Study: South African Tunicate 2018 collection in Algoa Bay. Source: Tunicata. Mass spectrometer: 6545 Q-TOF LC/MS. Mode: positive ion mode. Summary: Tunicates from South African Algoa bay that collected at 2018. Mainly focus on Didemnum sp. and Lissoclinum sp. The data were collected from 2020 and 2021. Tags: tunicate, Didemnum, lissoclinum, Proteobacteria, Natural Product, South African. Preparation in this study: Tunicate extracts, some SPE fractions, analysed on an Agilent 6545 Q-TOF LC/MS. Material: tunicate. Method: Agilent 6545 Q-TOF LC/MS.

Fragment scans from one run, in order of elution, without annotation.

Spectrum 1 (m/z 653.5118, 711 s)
99.079  6
222.142  5
235.146  3
385.271  8
391.243  22
653.513  100

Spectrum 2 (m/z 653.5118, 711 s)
343.274  1
353.245  1
355.241  4
463.377  1
617.411  1
617.523  2
638.610  1
653.510  100

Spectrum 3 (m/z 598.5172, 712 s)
221.136  1
226.163  3
424.271  1
500.367  1
546.517  1
583.435  3
598.516  100

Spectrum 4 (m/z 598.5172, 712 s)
79.053  37
105.069  42
111.082  6
167.090  25
205.157  49
208.093  56
234.131  22
288.257  19
289.196  35
299.201  17
390.300  13
583.497  35
598.517  100

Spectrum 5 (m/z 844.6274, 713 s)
134.069  3
185.039  1
206.198  3
238.165  1
368.235  1
440.270  2
476.302  1
567.384  1
593.354  1
695.456  1
713.494  1
776.503  1
789.475  1
792.736  1
816.391  1
844.626  100

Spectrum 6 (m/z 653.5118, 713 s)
252.850  3
312.220  3
371.221  11
397.319  5
402.289  17
402.346  3
561.382  6
597.218  3
653.511  100

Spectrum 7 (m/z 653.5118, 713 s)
166.091  21
191.139  8
203.101  28
285.133  6
321.294  14
369.202  13
385.254  2
487.405  13
580.330  27
653.513  100

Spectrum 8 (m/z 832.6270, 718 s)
85.066  4
109.102  1
155.104  2
223.082  3
228.144  1
255.137  2
319.229  2
455.348  3
497.336  3
534.382  3
549.240  2
581.399  2
595.375  4
699.571  2
741.539  2
742.553  1
772.564  2
832.627  100

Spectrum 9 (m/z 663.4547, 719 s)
57.070  19
107.086  4
167.066  4
307.109  4
327.078  10
328.081  5
364.172  3
383.141  22
384.141  4
439.204  65
440.208  13
495.266  100
496.268  30
497.266  4
498.271  9
499.356  4
551.331  12
552.335  7

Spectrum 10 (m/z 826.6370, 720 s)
111.095  2
446.354  1
544.247  1
638.514  1
703.553  1
760.528  1
762.494  1
767.454  2
768.484  1
770.570  1
783.569  1
793.566  2
826.637  100

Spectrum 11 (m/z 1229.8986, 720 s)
613.531  2
759.140  1
933.627  1
952.509  2
1189.412  1
1203.365  1
1220.730  1
1229.896  100

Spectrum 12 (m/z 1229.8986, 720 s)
295.154  2
319.261  2
402.345  1
627.365  2
728.463  2
741.575  2
762.532  1
793.473  2
827.649  1
933.620  5
1186.608  3
1211.576  1
1229.898  100

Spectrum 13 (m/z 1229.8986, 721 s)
131.067  3
562.374  5
568.549  2
643.198  3
747.485  1
754.386  1
803.387  2
832.621  1
933.621  1
934.638  1
935.623  1
1194.932  1
1229.897  100

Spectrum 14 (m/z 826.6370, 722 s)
125.095  1
157.121  4
309.215  1
331.238  2
547.230  1
602.477  1
690.435  1
702.454  4
735.504  1
760.519  1
761.523  1
769.563  1
794.617  1
826.636  100

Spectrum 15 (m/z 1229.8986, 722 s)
832.631  1
862.459  2
898.502  3
1173.719  1
1184.659  2
1229.897  100

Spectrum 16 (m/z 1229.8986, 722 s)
86.098  5
319.188  5
445.283  2
511.324  5
513.384  3
533.382  3
575.460  4
741.563  3
747.498  3
748.514  5
765.490  3
783.570  10
859.580  5
875.583  11
933.623  17
934.638  5
935.635  5
1229.899  100

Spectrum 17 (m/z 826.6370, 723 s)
137.096  2
151.074  4
173.131  1
184.071  1
190.131  4
259.145  2
281.187  2
387.232  3
517.419  1
569.506  1
593.359  3
595.461  1
643.479  1
696.483  1
735.497  1
759.529  3
768.456  3
826.638  100

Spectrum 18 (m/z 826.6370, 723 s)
57.069  5
71.072  3
107.086  3
117.068  5
169.096  3
184.076  2
286.184  3
297.217  3
422.234  3
501.315  2
623.087  2
643.462  2
651.384  2
660.578  2
701.449  2
737.508  3
773.377  2
826.638  100

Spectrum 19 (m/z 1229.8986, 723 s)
743.460  6
1202.112  2
1229.897  100

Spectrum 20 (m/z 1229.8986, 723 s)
127.077  7
378.310  3
383.253  4
395.246  5
427.283  2
433.216  3
473.216  4
554.202  4
747.490  3
765.511  4
832.638  7
876.588  4
933.627  20
934.618  7
935.639  4
964.634  4
1222.827  3
1229.897  100

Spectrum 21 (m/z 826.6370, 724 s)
195.116  3
208.119  2
355.275  4
447.373  1
502.336  2
516.349  1
516.380  1
544.315  1
562.331  5
603.374  3
644.458  1
687.562  1
701.459  1
761.527  3
767.473  2
768.457  3
826.636  100

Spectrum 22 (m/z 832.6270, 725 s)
832.629  100

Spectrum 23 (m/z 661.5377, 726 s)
57.070  50
81.068  17
321.240  5
364.176  5
384.141  9
439.203  46
495.260  61
496.267  34
496.301  7
551.326  5
563.476  7
661.542  100

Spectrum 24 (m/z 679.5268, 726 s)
131.085  4
663.573  2
679.529  100

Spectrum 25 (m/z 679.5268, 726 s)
97.062  16
150.136  27
150.171  1
157.100  10
162.111  15
217.158  7
250.166  26
293.975  11
383.255  3
384.304  3
386.248  15
543.380  6
593.509  8
679.528  100

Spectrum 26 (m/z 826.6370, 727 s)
97.065  9
109.098  3
145.099  4
184.074  15
203.140  9
226.133  4
227.144  3
231.208  7
293.187  4
350.270  6
402.155  3
563.412  2
564.450  4
631.432  4
701.463  2
737.505  3
768.409  4
826.638  100

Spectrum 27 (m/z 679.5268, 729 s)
111.045  1
119.088  3
151.110  6
252.155  6
272.215  7
277.180  6
395.251  6
396.255  1
511.238  11
523.377  1
568.304  5
605.471  4
679.526  100

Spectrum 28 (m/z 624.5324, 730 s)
95.084  5
241.160  8
255.138  1
269.191  3
311.292  14
312.296  3
340.356  2
341.365  1
341.383  1
359.376  1
385.293  3
447.367  2
543.479  1
549.402  7
586.945  2
606.527  3
607.528  1
624.532  100

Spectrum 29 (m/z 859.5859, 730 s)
83.049  3
109.026  3
146.073  2
173.095  2
277.198  1
297.187  4
321.131  2
561.343  3
603.375  2
619.400  2
690.492  1
705.490  1
756.572  1
769.576  2
801.546  2
807.593  1
844.348  1
859.586  100

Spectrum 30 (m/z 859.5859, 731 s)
119.084  6
120.090  4
213.128  4
221.149  2
311.162  4
359.234  1
518.392  1
566.541  2
577.362  2
579.384  1
581.193  3
701.517  3
767.515  3
789.731  2
813.524  1
851.552  1
857.568  4
859.585  100
